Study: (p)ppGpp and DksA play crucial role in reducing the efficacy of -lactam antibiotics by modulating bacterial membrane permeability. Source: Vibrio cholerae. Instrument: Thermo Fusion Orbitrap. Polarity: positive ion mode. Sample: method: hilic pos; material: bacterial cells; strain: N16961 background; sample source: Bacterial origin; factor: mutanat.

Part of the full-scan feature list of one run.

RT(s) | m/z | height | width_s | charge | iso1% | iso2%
81 | 746.4969 | 3.0e4 | 7 | - | - | -
81 | 446.2385 | 1.6e4 | 11 | - | - | -
83 | 504.8498 | 6.7e4 | 5 | - | - | -
83 | 443.2725 | 6.7e4 | 5 | - | - | -
83 | 516.3014 | 6.5e4 | 7 | - | - | -
83 | 726.8995 | 6.3e4 | 5 | 2 | 60 | -
83 | 377.2333 | 6.2e4 | 5 | - | - | -
83 | 629.3146 | 6.1e4 | 7 | - | - | -
83 | 577.3666 | 6.1e4 | 5 | - | - | -
83 | 314.3418 | 6.0e4 | 7 | - | - | -
83 | 760.9628 | 6.0e4 | 5 | - | - | -
83 | 599.3792 | 6.0e4 | 7 | - | - | -
83 | 705.3880 | 6.0e4 | 7 | - | - | -
83 | 472.2753 | 5.8e4 | 7 | - | - | -
83 | 334.2952 | 5.3e4 | 7 | - | - | -
83 | 489.3149 | 5.3e4 | 12 | - | - | -
83 | 581.2567 | 4.7e4 | 5 | - | - | -
83 | 625.2832 | 4.7e4 | 7 | - | - | -
83 | 669.3095 | 4.6e4 | 7 | - | - | -
83 | 649.3120 | 4.3e4 | 7 | - | - | -
83 | 748.9132 | 4.1e4 | 5 | - | - | -
83 | 645.9354 | 3.9e4 | 12 | 2 | 100 | -
83 | 739.4514 | 3.9e4 | 5 | - | - | -
83 | 537.2307 | 3.6e4 | 7 | - | - | -
83 | 713.3356 | 3.2e4 | 7 | - | - | -
83 | 234.2063 | 3.1e4 | 5 | - | - | -
83 | 782.9754 | 3.0e4 | 5 | - | - | -
83 | 316.1756 | 2.7e4 | 12 | - | - | -
83 | 770.9258 | 2.7e4 | 5 | - | - | -
83 | 757.3621 | 2.6e4 | 5 | - | - | -
83 | 527.9952 | 2.6e4 | 5 | - | - | -
83 | 705.8893 | 2.0e4 | 7 | - | - | -
83 | 498.3100 | 1.9e4 | 7 | - | - | -
83 | 513.3195 | 1.6e4 | 7 | - | - | -
84 | 550.7948 | 6.2e4 | 7 | 2 | 60 | -
84 | 321.1310 | 5.5e4 | 12 | - | - | -
84 | 474.2909 | 5.1e4 | 9 | - | - | -
84 | 528.7816 | 3.8e4 | 7 | - | - | -
84 | 627.2991 | 3.7e4 | 7 | - | - | -
84 | 671.3252 | 3.6e4 | 7 | - | - | -
84 | 583.2726 | 2.4e4 | 5 | - | - | -
86 | 140.0019 | 6.4e4 | 25 | - | - | -
86 | 239.1489 | 6.0e4 | 16 | - | - | -
86 | 288.2534 | 5.7e4 | 18 | - | - | -
86 | 277.1047 | 5.4e4 | 14 | - | - | -
86 | 498.4013 | 5.2e4 | 18 | - | - | -
86 | 256.1755 | 3.0e4 | 12 | - | - | -
86 | 165.0509 | 2.4e4 | 21 | - | - | -
88 | 146.0812 | 6.1e4 | 11 | - | - | -
88 | 181.0285 | 5.8e4 | 25 | - | - | -
88 | 385.2809 | 1.9e4 | 21 | - | - | -
88 | 286.2256 | 1.9e4 | 12 | - | - | -
88 | 158.0125 | 1.6e4 | 16 | - | - | -
88 | 174.1601 | 1.3e4 | 14 | - | - | -
88 | 138.0914 | 9.6e3 | 14 | - | - | -
90 | 233.0786 | 4.6e4 | 16 | - | - | -
90 | 209.1648 | 3.8e4 | 18 | - | - | -
90 | 245.1860 | 2.3e4 | 20 | - | - | -
90 | 164.0931 | 2.1e4 | 14 | - | - | -
90 | 310.1527 | 1.7e4 | 12 | - | - | -
90 | 122.9246 | 1.5e4 | 16 | - | - | -
90 | 324.2282 | 1.2e4 | 28 | - | - | -
90 | 345.1657 | 1.0e4 | 16 | - | - | -
90 | 231.1815 | 9.2e3 | 16 | - | - | -
90 | 422.3210 | 9.1e3 | 14 | - | - | -
91 | 792.5955 | 4.0e4 | 12 | 1 | 40 | -
91 | 228.1726 | 3.6e4 | 14 | - | - | -
91 | 272.1969 | 3.3e4 | 30 | - | - | -
91 | 334.6934 | 3.2e4 | 19 | - | - | -
91 | 202.1074 | 3.1e4 | 16 | - | - | -
91 | 396.8014 | 3.1e4 | 11 | 2 | 49 | -
91 | 173.1285 | 3.0e4 | 21 | - | - | -
91 | 486.5531 | 1.9e4 | 18 | - | - | -
91 | 330.2500 | 1.8e4 | 14 | - | - | -
91 | 717.4673 | 1.7e4 | 11 | - | - | -
91 | 611.4854 | 1.7e4 | 16 | - | - | -
91 | 542.5143 | 1.5e4 | 12 | - | - | -
91 | 413.3488 | 1.5e4 | 18 | - | - | -
91 | 218.9432 | 1.4e4 | 16 | - | - | -
91 | 211.0844 | 1.3e4 | 14 | - | - | -
91 | 453.8453 | 1.2e4 | 18 | - | - | -
91 | 467.3229 | 9.6e3 | 25 | - | - | -
91 | 457.3385 | 8.0e3 | 12 | - | - | -
91 | 694.3737 | 8.0e3 | 9 | - | - | -
91 | 164.9351 | 7.8e3 | 11 | - | - | -
91 | 602.4705 | 6.8e3 | 11 | - | - | -
91 | 739.5314 | 6.2e3 | 12 | - | - | -
91 | 236.9153 | 6.0e3 | 11 | - | - | -
91 | 452.7799 | 6.0e3 | 7 | - | - | -
91 | 526.4323 | 5.7e3 | 12 | - | - | -
93 | 300.2646 | 3.1e4 | 19 | 1 | 21 | -
93 | 468.5817 | 2.0e4 | 16 | - | - | -
93 | 197.0687 | 1.9e4 | 12 | - | - | -
93 | 151.0965 | 1.6e4 | 16 | - | - | -
93 | 363.7098 | 1.2e4 | 12 | - | - | -
93 | 558.4884 | 1.1e4 | 12 | - | - | -
93 | 454.6049 | 1.0e4 | 16 | - | - | -
93 | 830.5517 | 1.0e4 | 7 | - | - | -
93 | 289.1412 | 9.7e3 | 20 | - | - | -
93 | 620.4414 | 9.3e3 | 12 | - | - | -
